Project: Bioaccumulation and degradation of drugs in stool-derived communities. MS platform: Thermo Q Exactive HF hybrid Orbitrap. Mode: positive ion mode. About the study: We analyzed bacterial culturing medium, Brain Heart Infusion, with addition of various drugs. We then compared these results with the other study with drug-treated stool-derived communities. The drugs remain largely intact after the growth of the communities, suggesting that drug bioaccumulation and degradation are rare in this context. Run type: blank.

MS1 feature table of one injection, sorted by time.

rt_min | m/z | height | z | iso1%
3.06 | 156.593 | 5.6e4 | - | -
3.06 | 219.174 | 4.8e4 | - | -
3.06 | 236.113 | 3.7e4 | - | -
3.06 | 221.139 | 3.7e4 | - | -
3.06 | 141.091 | 3.6e4 | - | -
3.06 | 244.191 | 3.4e4 | - | -
3.07 | 284.172 | 7.2e5 | 1 | 14
3.07 | 312.178 | 9.6e4 | - | -
3.07 | 142.590 | 6.3e4 | - | -
3.07 | 229.155 | 5.3e4 | - | -
3.07 | 174.087 | 5.2e4 | - | -
3.08 | 86.060 | 7.0e5 | - | -
3.08 | 142.939 | 2.0e5 | - | -
3.08 | 316.689 | 1.7e5 | - | -
3.08 | 380.217 | 9.2e4 | - | -
3.08 | 485.974 | 9.0e4 | - | -
3.08 | 313.880 | 7.9e4 | - | -
3.08 | 164.921 | 6.6e4 | - | -
3.08 | 196.218 | 6.0e4 | - | -
3.08 | 151.062 | 4.7e4 | - | -
3.08 | 152.128 | 4.7e4 | - | -
3.08 | 374.251 | 3.5e4 | - | -
3.08 | 85.085 | 3.0e4 | - | -
3.09 | 234.947 | 2.6e5 | - | -
3.09 | 261.908 | 8.9e4 | - | -
3.09 | 291.898 | 7.3e4 | - | -
3.09 | 334.872 | 6.0e4 | - | -
3.09 | 346.245 | 4.2e4 | - | -
3.09 | 477.773 | 4.2e4 | - | -
3.09 | 166.114 | 1.5e5 | - | -
3.09 | 115.076 | 5.7e4 | - | -
3.09 | 211.062 | 4.4e4 | - | -
3.09 | 462.147 | 4.1e4 | - | -
3.09 | 412.230 | 3.4e4 | - | -
3.10 | 275.208 | 3.3e5 | - | -
3.10 | 303.214 | 2.6e5 | - | -
3.10 | 152.111 | 8.6e4 | - | -
3.10 | 266.658 | 8.4e4 | - | -
3.10 | 209.092 | 5.2e4 | - | -
3.10 | 191.082 | 4.5e4 | - | -
3.10 | 179.128 | 4.3e4 | - | -
3.10 | 186.113 | 3.1e4 | - | -
3.11 | 100.076 | 9.9e5 | - | -
3.11 | 151.035 | 4.7e5 | 1 | 15
3.11 | 214.101 | 3.2e5 | - | -
3.11 | 160.181 | 6.4e4 | - | -
3.11 | 532.309 | 4.2e4 | - | -
3.11 | 218.187 | 2.7e4 | - | -
3.11 | 60.045 | 9.4e5 | - | -
3.11 | 253.180 | 5.0e4 | - | -
3.11 | 135.081 | 4.8e4 | - | -
3.11 | 105.045 | 3.6e4 | - | -
3.11 | 97.065 | 3.6e4 | - | -
3.12 | 220.640 | 7.3e4 | - | -
3.12 | 255.939 | 6.2e4 | - | -
3.12 | 142.962 | 6.0e4 | - | -
3.12 | 201.991 | 4.8e4 | - | -
3.12 | 228.105 | 4.1e4 | - | -
3.12 | 124.076 | 4.0e4 | - | -
3.12 | 332.860 | 4.0e4 | - | -
3.12 | 186.956 | 3.7e4 | - | -
3.12 | 380.887 | 3.7e4 | - | -
3.13 | 128.019 | 1.1e5 | - | -
3.13 | 153.033 | 7.4e4 | - | -
3.13 | 169.046 | 5.9e4 | - | -
3.13 | 296.966 | 5.4e4 | - | -
3.14 | 86.060 | 7.6e5 | - | -
3.14 | 380.235 | 2.9e5 | 2 | 44
3.14 | 110.009 | 9.5e4 | - | -
3.14 | 308.218 | 7.8e4 | - | -
3.14 | 322.175 | 7.2e4 | - | -
3.14 | 357.694 | 7.1e4 | - | -
3.14 | 220.891 | 5.9e4 | - | -
3.14 | 141.066 | 5.8e4 | - | -
3.14 | 104.053 | 3.6e4 | - | -
3.14 | 426.223 | 7.4e5 | 2 | 53
3.14 | 110.020 | 7.8e4 | - | -
3.14 | 444.264 | 7.4e4 | 2 | 61
3.14 | 299.913 | 6.5e4 | - | -
3.14 | 392.884 | 4.7e4 | - | -
3.14 | 119.085 | 4.6e4 | - | -
3.14 | 143.107 | 4.0e4 | - | -
3.14 | 245.186 | 3.7e4 | - | -
3.15 | 284.484 | 2.4e5 | 3 | 37
3.15 | 214.149 | 1.7e5 | - | -
3.15 | 401.695 | 6.1e4 | - | -
3.15 | 211.941 | 5.6e4 | - | -
3.15 | 171.138 | 5.4e4 | - | -
3.15 | 163.141 | 5.0e4 | - | -
3.15 | 160.097 | 3.4e4 | - | -
3.15 | 167.118 | 3.3e4 | - | -
3.15 | 327.882 | 3.3e4 | - | -
3.16 | 100.076 | 1.0e6 | - | -
3.16 | 260.805 | 3.9e5 | 3 | 29
3.16 | 417.664 | 1.1e5 | 2 | 41
3.16 | 305.900 | 1.0e5 | - | -
3.16 | 80.131 | 4.7e4 | - | -
3.16 | 195.113 | 4.7e4 | - | -
3.16 | 196.155 | 4.3e4 | - | -
3.17 | 132.108 | 1.2e5 | - | -
3.17 | 475.265 | 7.3e4 | 3 | 59
3.17 | 147.162 | 5.1e4 | - | -
3.17 | 179.143 | 3.6e4 | - | -
3.18 | 355.876 | 1.0e5 | - | -
3.18 | 174.953 | 5.1e4 | - | -
3.18 | 344.931 | 4.0e4 | - | -
3.18 | 165.137 | 3.7e4 | - | -
3.18 | 149.117 | 3.7e4 | - | -
3.19 | 139.050 | 4.6e4 | - | -
3.19 | 214.070 | 1.7e5 | - | -
3.19 | 253.180 | 5.6e4 | - | -
3.19 | 197.168 | 5.6e4 | - | -
3.19 | 229.155 | 5.5e4 | - | -
3.19 | 152.071 | 5.1e4 | - | -
3.19 | 380.887 | 4.6e4 | - | -
3.19 | 157.974 | 4.2e4 | - | -
3.19 | 119.085 | 4.0e4 | - | -
3.19 | 363.172 | 3.9e4 | - | -
3.19 | 169.061 | 3.7e4 | - | -
3.19 | 145.123 | 3.2e4 | - | -
3.20 | 140.107 | 4.3e4 | - | -
3.20 | 236.113 | 4.1e4 | - | -
3.20 | 382.837 | 3.3e4 | - | -
3.21 | 196.159 | 1.2e5 | - | -
3.21 | 132.097 | 1.0e5 | - | -
3.21 | 314.850 | 6.4e4 | - | -
3.21 | 153.066 | 4.2e4 | - | -
3.21 | 89.116 | 3.6e4 | - | -
3.21 | 148.112 | 2.8e4 | - | -
3.21 | 132.096 | 1.3e5 | - | -
3.21 | 196.161 | 1.2e5 | - | -
3.21 | 214.117 | 4.6e4 | - | -
3.21 | 388.342 | 3.8e4 | - | -
3.22 | 86.060 | 9.4e5 | - | -
3.22 | 104.071 | 8.7e5 | - | -
3.22 | 196.183 | 4.8e4 | - | -
3.22 | 82.066 | 4.7e4 | - | -
3.22 | 145.050 | 3.6e4 | - | -
3.23 | 88.040 | 6.2e4 | - | -
3.23 | 223.097 | 6.1e4 | - | -
3.23 | 186.112 | 4.5e4 | - | -
3.23 | 135.081 | 4.4e4 | - | -
3.23 | 113.060 | 4.0e4 | - | -
3.23 | 161.970 | 3.7e4 | - | -
3.23 | 132.130 | 7.9e4 | - | -
3.23 | 80.021 | 5.9e4 | - | -
3.23 | 173.129 | 5.1e4 | - | -
3.23 | 199.169 | 4.4e4 | - | -
3.23 | 302.916 | 3.7e4 | - | -
3.24 | 203.223 | 4.7e5 | - | -
3.24 | 196.121 | 7.1e4 | - | -
3.24 | 417.847 | 4.9e4 | - | -
3.24 | 288.921 | 4.0e4 | - | -
3.25 | 197.168 | 6.4e4 | - | -
3.25 | 171.993 | 5.0e4 | - | -
3.25 | 182.990 | 4.8e4 | - | -
3.25 | 206.067 | 4.0e4 | - | -
3.25 | 153.091 | 3.9e4 | - | -
3.25 | 512.823 | 3.4e4 | - | -
3.25 | 60.045 | 1.0e6 | - | -
3.25 | 289.927 | 8.1e4 | - | -
3.25 | 127.058 | 4.1e4 | - | -
3.25 | 204.123 | 3.8e4 | - | -
3.25 | 350.849 | 3.4e4 | - | -
3.26 | 86.060 | 9.6e5 | - | -
3.26 | 123.081 | 6.9e4 | - | -
3.26 | 90.057 | 6.9e4 | - | -
3.26 | 230.890 | 4.0e4 | - | -
3.26 | 179.128 | 3.6e4 | - | -
3.26 | 328.012 | 3.5e4 | - | -
3.27 | 298.877 | 1.3e5 | - | -
3.27 | 312.943 | 1.1e5 | - | -
3.27 | 152.947 | 8.8e4 | - | -
3.27 | 218.984 | 7.0e4 | - | -
3.27 | 102.971 | 4.2e4 | - | -
3.27 | 129.980 | 3.5e4 | - | -
3.28 | 167.013 | 1.0e6 | 1 | 6
3.28 | 143.997 | 3.4e5 | - | -
3.28 | 271.917 | 2.7e5 | - | -
3.28 | 255.944 | 6.5e4 | - | -
3.28 | 119.084 | 5.2e4 | - | -
3.28 | 273.955 | 5.0e4 | - | -
3.28 | 105.045 | 4.7e4 | - | -
3.28 | 309.227 | 4.5e4 | - | -
3.28 | 214.105 | 1.7e5 | - | -
3.28 | 185.023 | 1.4e5 | - | -
3.28 | 196.180 | 1.4e5 | - | -
3.28 | 366.865 | 6.3e4 | - | -
3.28 | 177.958 | 5.5e4 | - | -
3.28 | 142.959 | 5.2e4 | - | -
3.28 | 316.187 | 5.2e4 | - | -
3.28 | 248.901 | 5.2e4 | - | -
3.28 | 298.969 | 4.9e4 | - | -
3.28 | 195.968 | 3.9e4 | - | -
3.28 | 129.074 | 3.8e4 | - | -
3.28 | 221.139 | 3.5e4 | - | -
3.28 | 198.134 | 3.3e4 | - | -
3.29 | 214.102 | 4.6e5 | - | -
3.29 | 84.960 | 3.5e5 | - | -
3.29 | 77.040 | 2.7e5 | - | -
3.29 | 132.107 | 1.1e5 | - | -
3.29 | 131.118 | 6.6e4 | - | -
3.29 | 196.155 | 5.8e4 | - | -
3.29 | 228.105 | 4.8e4 | - | -
3.29 | 134.060 | 4.4e4 | - | -
3.29 | 140.082 | 4.1e4 | - | -
3.29 | 145.069 | 4.1e4 | - | -
3.29 | 92.037 | 3.8e4 | - | -
3.29 | 173.081 | 3.7e4 | - | -
3.29 | 169.061 | 3.3e4 | - | -
3.29 | 130.967 | 3.2e4 | - | -
3.30 | 214.100 | 4.0e5 | - | -
3.30 | 214.030 | 2.1e5 | - | -
3.30 | 236.072 | 1.2e5 | - | -
3.30 | 220.935 | 8.3e4 | - | -
3.30 | 339.904 | 8.3e4 | - | -
3.30 | 196.119 | 7.8e4 | - | -
3.30 | 259.148 | 6.1e4 | - | -
3.30 | 107.049 | 4.9e4 | - | -
3.30 | 204.227 | 4.9e4 | - | -
3.30 | 137.107 | 4.7e4 | - | -
3.30 | 151.112 | 4.5e4 | - | -
3.30 | 356.279 | 3.8e4 | - | -
3.30 | 133.076 | 3.3e4 | - | -
3.30 | 61.040 | 6.6e5 | - | -
3.30 | 214.145 | 2.3e5 | - | -
3.30 | 380.235 | 9.8e4 | - | -
3.30 | 336.923 | 4.5e4 | - | -
3.30 | 114.128 | 4.5e4 | - | -
3.31 | 196.218 | 6.5e4 | - | -
3.31 | 211.062 | 5.6e4 | - | -
3.31 | 171.113 | 4.5e4 | - | -
3.32 | 235.169 | 4.7e4 | - | -
3.32 | 236.113 | 4.4e4 | - | -
3.32 | 217.098 | 4.2e4 | - | -
3.32 | 121.032 | 4.1e4 | - | -
3.32 | 252.181 | 4.0e4 | - | -
3.32 | 185.097 | 3.9e4 | - | -
3.32 | 214.080 | 4.0e5 | - | -
3.32 | 323.888 | 6.4e4 | - | -
3.32 | 74.024 | 5.3e4 | - | -
3.32 | 462.147 | 4.8e4 | - | -
3.32 | 392.884 | 3.6e4 | - | -
3.32 | 212.165 | 3.0e4 | - | -
3.33 | 102.055 | 8.2e5 | - | -
3.33 | 214.149 | 2.2e5 | - | -
3.33 | 91.055 | 1.4e5 | - | -
3.33 | 193.974 | 9.4e4 | - | -
3.33 | 171.076 | 5.0e4 | - | -
3.33 | 163.087 | 4.3e4 | - | -
3.33 | 380.737 | 4.3e4 | - | -
3.33 | 131.053 | 2.8e4 | - | -
3.34 | 284.485 | 1.7e5 | - | -
3.34 | 304.248 | 6.4e4 | - | -
3.34 | 142.050 | 6.3e4 | - | -
3.34 | 191.082 | 4.7e4 | - | -
3.34 | 127.039 | 4.3e4 | - | -
3.34 | 276.987 | 4.2e4 | - | -
3.34 | 181.122 | 4.0e4 | - | -
3.35 | 132.096 | 1.1e5 | - | -
3.35 | 124.097 | 6.8e4 | - | -
3.35 | 219.174 | 6.4e4 | - | -
3.35 | 160.097 | 5.2e4 | - | -
3.35 | 328.012 | 5.0e4 | - | -
3.35 | 99.044 | 4.3e4 | - | -
3.35 | 174.128 | 3.8e4 | - | -
3.35 | 228.134 | 3.7e4 | - | -
3.35 | 110.071 | 3.7e4 | - | -
3.35 | 111.969 | 3.1e4 | - | -
3.35 | 242.983 | 2.2e5 | - | -
3.35 | 158.961 | 1.6e5 | - | -
3.35 | 105.074 | 6.1e4 | - | -
3.35 | 99.531 | 4.7e4 | - | -
3.35 | 125.096 | 3.5e4 | - | -
3.35 | 249.206 | 3.4e4 | - | -
3.36 | 131.974 | 6.7e4 | - | -
3.36 | 186.956 | 6.1e4 | - | -
3.36 | 209.092 | 5.8e4 | - | -
3.36 | 119.086 | 5.2e4 | - | -
3.36 | 137.107 | 5.1e4 | - | -
3.36 | 153.091 | 5.0e4 | - | -
3.36 | 141.091 | 4.2e4 | - | -
3.36 | 167.107 | 4.0e4 | - | -
3.36 | 185.129 | 3.8e4 | - | -
3.36 | 206.067 | 3.3e4 | - | -
3.37 | 95.050 | 7.3e5 | - | -
3.37 | 74.061 | 6.8e5 | - | -
3.37 | 144.066 | 4.8e5 | - | -
3.37 | 110.060 | 1.5e5 | - | -
3.37 | 142.004 | 9.0e4 | - | -
3.37 | 214.066 | 8.8e4 | - | -
3.37 | 142.962 | 7.3e4 | - | -
3.37 | 339.069 | 6.3e4 | - | -
3.37 | 145.050 | 5.8e4 | - | -
3.37 | 214.033 | 2.6e5 | - | -
3.37 | 215.016 | 1.5e5 | - | -
3.37 | 159.030 | 1.4e5 | - | -
3.37 | 152.128 | 6.4e4 | - | -
3.37 | 199.988 | 6.3e4 | - | -
3.37 | 167.118 | 6.2e4 | - | -
3.37 | 165.102 | 5.4e4 | - | -
3.37 | 143.107 | 5.4e4 | - | -
3.37 | 260.805 | 5.0e4 | - | -
3.37 | 179.143 | 4.9e4 | - | -
3.37 | 151.062 | 4.9e4 | - | -
3.37 | 196.153 | 4.5e4 | - | -
3.37 | 288.196 | 3.9e4 | - | -
3.38 | 126.055 | 4.7e5 | - | -
3.38 | 214.109 | 1.8e5 | - | -
3.38 | 160.023 | 1.1e5 | - | -
3.38 | 132.129 | 8.0e4 | - | -
3.38 | 177.055 | 6.2e4 | - | -
3.38 | 212.148 | 4.0e4 | - | -
3.38 | 133.076 | 3.9e4 | - | -
3.39 | 107.061 | 6.0e4 | - | -
3.39 | 433.331 | 4.7e4 | - | -
3.39 | 103.956 | 4.1e4 | - | -
3.39 | 199.144 | 4.0e4 | - | -
3.39 | 198.134 | 3.9e4 | - | -
3.39 | 89.042 | 3.7e4 | - | -
3.39 | 356.279 | 3.5e4 | - | -
3.39 | 146.118 | 3.4e4 | - | -
3.39 | 271.227 | 3.1e4 | - | -
3.39 | 61.040 | 8.1e5 | - | -
3.39 | 214.070 | 1.6e5 | - | -
3.39 | 214.112 | 1.0e5 | - | -
3.39 | 132.074 | 8.8e4 | - | -
3.39 | 196.119 | 7.9e4 | - | -
3.39 | 151.087 | 6.6e4 | - | -
3.39 | 196.183 | 6.1e4 | - | -
3.39 | 154.086 | 5.5e4 | - | -
3.39 | 272.008 | 5.3e4 | - | -
3.39 | 227.139 | 4.2e4 | - | -
3.39 | 121.032 | 4.0e4 | - | -
3.40 | 217.089 | 3.3e5 | - | -
3.40 | 128.951 | 1.0e5 | - | -
3.40 | 96.053 | 6.9e4 | - | -
3.40 | 190.979 | 6.5e4 | - | -
3.40 | 251.128 | 5.9e4 | - | -
3.40 | 231.109 | 5.7e4 | - | -
3.40 | 148.097 | 5.1e4 | - | -
3.40 | 149.071 | 5.1e4 | - | -
3.40 | 163.171 | 4.2e4 | - | -
3.40 | 184.133 | 3.9e4 | - | -
3.40 | 133.108 | 3.8e4 | - | -
3.40 | 89.116 | 3.7e4 | - | -
3.41 | 145.069 | 7.7e4 | - | -
3.41 | 112.040 | 5.7e4 | - | -
3.41 | 113.060 | 5.6e4 | - | -
3.41 | 135.081 | 5.2e4 | - | -
3.41 | 159.121 | 4.3e4 | - | -
3.41 | 169.133 | 3.5e4 | - | -
3.41 | 318.887 | 3.0e4 | - | -
3.41 | 235.119 | 6.0e4 | - | -
3.41 | 108.074 | 5.2e4 | - | -
3.41 | 151.062 | 4.5e4 | - | -
3.41 | 229.200 | 4.1e4 | - | -
3.41 | 215.105 | 4.1e4 | - | -
3.42 | 153.066 | 5.4e4 | - | -
3.42 | 90.057 | 5.3e4 | - | -
3.42 | 385.351 | 4.3e4 | - | -
3.42 | 330.008 | 4.3e4 | - | -
3.42 | 171.113 | 4.1e4 | - | -
3.42 | 310.222 | 3.7e4 | - | -
3.42 | 200.972 | 3.2e4 | - | -
3.43 | 109.101 | 6.0e4 | - | -
3.43 | 155.107 | 5.8e4 | - | -
3.43 | 195.113 | 4.9e4 | - | -
3.43 | 218.984 | 4.8e4 | - | -
3.43 | 204.123 | 4.8e4 | - | -
3.43 | 232.113 | 4.6e4 | - | -
3.43 | 249.185 | 4.0e4 | - | -
3.43 | 227.128 | 3.4e4 | - | -
3.43 | 178.123 | 3.0e4 | - | -
3.44 | 142.997 | 5.7e4 | - | -
3.44 | 191.128 | 4.6e4 | - | -
3.44 | 80.131 | 4.3e4 | - | -
3.44 | 167.107 | 3.8e4 | - | -
3.44 | 160.964 | 3.7e4 | - | -
3.44 | 121.966 | 3.3e4 | - | -
3.44 | 197.168 | 6.8e4 | - | -
3.44 | 152.071 | 4.8e4 | - | -
3.44 | 104.107 | 4.8e4 | - | -
3.44 | 126.091 | 4.6e4 | - | -
3.44 | 291.907 | 3.5e4 | - | -
3.45 | 77.039 | 2.7e5 | - | -
3.45 | 303.884 | 1.4e5 | - | -
3.45 | 172.097 | 5.9e4 | - | -
3.45 | 336.923 | 5.1e4 | - | -
3.45 | 535.838 | 4.8e4 | - | -
3.45 | 79.009 | 4.5e4 | - | -
3.45 | 236.113 | 4.4e4 | - | -
3.45 | 192.976 | 4.2e4 | - | -
3.45 | 221.154 | 3.9e4 | - | -
3.45 | 174.055 | 3.6e4 | - | -
3.46 | 61.040 | 1.0e6 | - | -
3.46 | 213.160 | 5.6e4 | - | -
3.46 | 244.191 | 4.8e4 | - | -
3.46 | 158.097 | 4.7e4 | - | -
3.46 | 130.065 | 3.6e4 | - | -
